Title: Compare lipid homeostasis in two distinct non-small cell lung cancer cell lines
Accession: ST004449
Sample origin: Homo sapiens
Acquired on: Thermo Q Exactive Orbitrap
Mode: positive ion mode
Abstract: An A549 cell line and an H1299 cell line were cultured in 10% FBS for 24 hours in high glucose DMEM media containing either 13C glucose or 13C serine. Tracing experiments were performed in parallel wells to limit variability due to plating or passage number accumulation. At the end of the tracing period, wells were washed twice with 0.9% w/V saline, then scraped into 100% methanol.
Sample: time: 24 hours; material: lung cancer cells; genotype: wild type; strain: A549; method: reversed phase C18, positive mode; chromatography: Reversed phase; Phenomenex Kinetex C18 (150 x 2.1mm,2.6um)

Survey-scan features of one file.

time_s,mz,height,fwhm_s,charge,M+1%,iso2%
733,1597.1888,1.5e6,8,1,77,100
733,862.7004,1.3e6,7,1,61,-
733,1491.1062,1.2e6,5,-,-,-
733,809.0819,1.1e6,4,-,-,-
733,810.0856,1.1e6,5,1,72,-
733,809.6756,1.1e6,8,-,-,-
733,1553.1233,1.1e6,4,-,-,-
733,1588.2453,1.1e6,4,-,-,-
733,1558.1390,1.1e6,3,1,104,-
733,1601.2068,1.0e6,8,1,70,-
733,1507.1405,8.5e5,6,-,-,-
733,866.5391,8.3e5,4,-,-,-
733,869.5477,7.5e5,5,-,-,-
733,1505.1315,7.1e5,3,-,-,-
733,200.2479,3.8e5,4,-,-,-
733,202.1893,3.2e5,5,-,-,-
733,615.5740,2.8e5,9,-,-,-
733,803.5835,2.1e6,10,1,76,-
733,817.5477,1.7e6,6,1,67,53
733,207.0322,1.1e6,67,-,-,-
733,823.5927,6.0e5,6,-,-,-
733,304.2991,4.1e5,21,-,-,-
734,807.6695,2.3e6,10,-,-,-
734,762.5412,1.5e6,5,-,-,-
734,714.5428,1.5e6,12,1,50,-
734,765.5507,1.1e6,7,-,-,-
734,371.3149,3.5e5,22,-,-,-
735,1600.1995,1.6e6,8,-,-,-
735,1534.0796,7.9e5,6,-,-,-
735,829.5739,5.9e5,7,-,-,-
735,472.4067,5.3e5,37,-,-,-
736,1557.1503,1.8e6,6,-,-,-
736,1554.1379,1.4e6,9,-,-,-
736,1521.1060,7.3e5,5,-,-,-
736,1497.1012,7.0e5,8,-,-,-
736,706.5374,6.1e5,7,-,-,-
736,1527.1525,3.9e5,5,1,131,-
736,638.5709,3.8e5,4,-,-,-
737,630.5440,2.5e6,6,1,40,33
737,802.5773,1.8e6,9,-,-,-
737,1515.1070,1.7e6,6,1,83,68
737,1512.1002,1.7e6,5,1,84,43
737,1596.1898,1.0e6,8,-,-,-
737,283.0474,9.9e5,75,-,-,-
737,332.3307,8.7e5,309,-,-,-
737,1494.0893,6.1e5,5,1,100,-
737,712.6079,5.8e5,6,-,-,-
737,894.5183,5.5e5,6,-,-,-
737,349.2366,5.2e5,21,-,-,-
737,964.9093,4.5e5,7,-,-,-
737,1523.1203,3.2e5,7,-,-,-
737,1558.0724,2.5e6,5,1,104,77
737,801.5742,1.9e6,5,-,-,-
737,805.5843,1.8e6,4,-,-,-
737,806.5074,1.8e6,6,1,60,-
737,800.5647,1.4e6,4,-,-,-
737,1601.1231,7.9e5,6,-,-,-
737,866.6334,6.5e5,7,-,-,-
737,765.6397,6.3e5,5,-,-,-
737,1006.8601,5.6e5,15,-,-,-
737,1549.1409,5.5e5,4,-,-,-
737,917.5979,5.0e5,7,-,-,-
737,1600.1184,3.8e5,6,-,-,-
737,641.3020,3.3e5,28,-,-,-
738,1576.1240,1.1e6,6,1,114,-
738,761.6202,8.5e5,3,-,-,-
738,914.5846,8.2e5,6,-,-,-
738,687.5651,7.4e5,5,-,-,-
738,685.5573,7.2e5,5,-,-,-
738,869.6449,6.9e5,13,1,69,-
738,1581.0613,6.2e5,4,-,-,-
738,690.5738,5.2e5,5,-,-,-
738,742.6203,4.0e5,5,-,-,-
739,722.5903,2.9e6,9,-,-,-
739,763.5368,2.2e6,5,1,25,-
739,760.5253,2.0e6,6,1,52,-
739,676.5261,1.2e6,6,1,37,-
739,679.5365,9.4e5,5,-,-,-
739,1603.1330,7.8e5,3,-,-,-
739,963.9063,7.2e5,28,-,-,-
739,665.6542,6.7e5,17,-,-,-
739,686.5607,6.5e5,5,-,-,-
739,688.5670,5.9e5,6,-,-,-
739,684.5543,5.2e5,4,-,-,-
739,872.6507,4.2e5,7,-,-,-
739,509.4562,3.5e5,6,-,-,-
739,716.5517,3.5e5,7,-,-,-
739,782.5078,3.3e5,6,-,-,-
740,788.5187,8.5e5,6,-,-,-
740,689.5712,6.7e5,6,-,-,-
741,866.5394,6.6e5,7,-,-,-
741,717.5523,5.0e5,12,-,-,-
741,699.6053,4.9e5,6,-,-,-
741,871.6412,4.2e5,7,-,-,-
741,736.5263,4.2e5,5,-,-,-
741,360.3618,3.2e5,21,-,-,-
741,748.9815,3.2e5,4,-,-,-
741,625.5756,1.4e6,6,1,47,-
741,647.5572,9.7e5,5,1,38,-
741,1518.9374,6.1e5,6,1,64,40
741,607.5662,4.8e5,6,-,-,-
741,868.5434,3.9e5,5,-,-,-
741,873.6510,3.8e5,8,-,-,-
741,890.5417,3.0e5,4,-,-,-
742,537.5348,2.4e6,6,1,50,-
742,847.6531,1.9e6,8,-,-,-
742,559.5164,1.1e6,6,-,-,-
742,869.5498,6.8e5,9,1,59,61
742,855.6792,5.8e5,7,-,-,-
742,893.5576,4.3e5,9,-,-,-
742,896.5684,4.2e5,14,-,-,-
742,325.3095,2.9e5,8,-,-,-
743,707.4058,2.7e6,6,1,41,-
743,683.3490,2.5e6,6,1,30,-
743,739.6545,1.8e6,7,1,65,-
743,851.6651,1.6e6,11,1,58,65
743,745.6720,1.5e6,8,1,43,56
743,819.5622,1.3e6,7,1,47,59
743,850.6615,1.3e6,18,-,-,-
743,712.3613,6.9e5,4,-,-,-
743,848.7690,5.2e5,23,-,-,-
743,688.3045,5.0e5,5,-,-,-
743,283.2626,4.9e5,28,-,-,-
743,830.6351,2.5e5,8,-,-,-
744,861.6094,2.3e6,11,1,57,-
744,816.5511,2.3e6,7,1,52,34
744,757.5458,2.0e6,6,1,42,-
744,741.6597,2.0e6,7,1,63,96
744,805.6117,1.2e6,6,-,-,-
744,591.5339,6.7e5,7,1,61,-
744,838.5362,5.5e5,5,-,-,-
744,585.5232,4.1e5,11,-,-,-
745,754.5343,2.6e6,7,1,51,-
745,739.5815,2.1e6,9,1,54,-
745,791.6571,2.0e6,7,1,39,36
745,807.6179,1.6e6,7,1,72,88
745,764.5599,1.4e6,7,1,49,-
745,806.6130,1.3e6,6,-,-,-
745,770.5077,9.9e5,6,-,-,-
745,804.6076,9.4e5,5,-,-,-
745,881.5959,7.2e5,7,1,70,44
745,854.5405,6.7e5,7,1,63,-
745,831.6356,6.5e5,10,1,46,-
745,877.8034,6.4e5,34,1,54,-
745,749.6866,4.7e5,7,-,-,-
745,594.5437,4.4e5,6,-,-,-
745,867.5813,3.0e5,14,-,-,-
746,833.6457,5.2e5,7,-,-,-
746,857.5499,5.1e5,6,-,-,-
746,811.6617,4.5e5,5,-,-,-
746,531.4617,4.1e5,58,-,-,-
746,498.3836,3.0e5,14,-,-,-
746,884.5694,3.0e5,11,-,-,-
746,561.5232,3.1e6,6,1,37,15
746,809.6530,1.3e6,13,-,-,-
746,364.2608,1.3e6,7,-,-,-
746,339.2887,9.8e5,6,1,23,-
746,878.5838,7.1e5,10,1,64,-
746,480.3079,5.3e5,5,-,-,-
746,804.4653,4.8e5,7,-,-,-
746,657.5954,4.6e5,21,-,-,-
746,828.5086,4.5e5,6,-,-,-
746,535.3657,3.5e5,12,-,-,-
746,666.6586,3.4e5,12,-,-,-
746,433.2977,2.6e5,12,-,-,-
746,674.2892,2.6e5,8,-,-,-
747,550.6279,3.1e6,11,1,46,13
747,661.3917,2.1e6,6,1,54,21
747,719.6043,1.9e6,8,-,-,-
747,462.2972,1.3e6,7,1,23,-
747,805.5783,9.6e5,5,1,44,-
747,564.5337,8.5e5,7,1,42,-
747,1404.0798,7.2e5,3,1,76,-
747,740.4970,6.8e5,6,1,57,-
747,848.5756,6.7e5,7,1,57,-
747,1426.0622,4.4e5,3,1,57,60
747,465.3076,3.5e5,5,-,-,-
748,675.4071,6.5e5,7,1,59,-
748,881.7569,3.1e5,16,1,67,-
749,794.6512,1.2e6,7,1,32,-
749,820.6170,6.6e5,5,-,-,-
749,715.3994,6.2e5,7,1,64,-
749,890.6339,3.3e5,10,-,-,-
749,897.5703,2.8e5,12,-,-,-
750,865.6421,2.0e6,11,1,70,-
750,862.6330,2.0e6,9,-,-,-
750,773.6087,1.2e6,5,-,-,-
750,884.6124,6.0e5,10,1,73,86
750,816.5882,4.8e5,5,-,-,-
750,721.6159,4.7e5,5,-,-,-
750,705.6136,3.6e5,5,-,-,-
750,775.6937,3.2e5,4,-,-,-
751,867.6487,2.5e6,9,1,53,49
751,864.6394,1.4e6,8,-,-,-
751,875.6761,7.7e5,6,1,74,97
751,887.6224,6.6e5,11,1,82,106
751,873.6687,6.5e5,6,-,-,-
751,814.5360,5.8e5,7,-,-,-
751,823.6891,5.6e5,4,-,-,-
751,837.7291,5.1e5,5,1,40,-
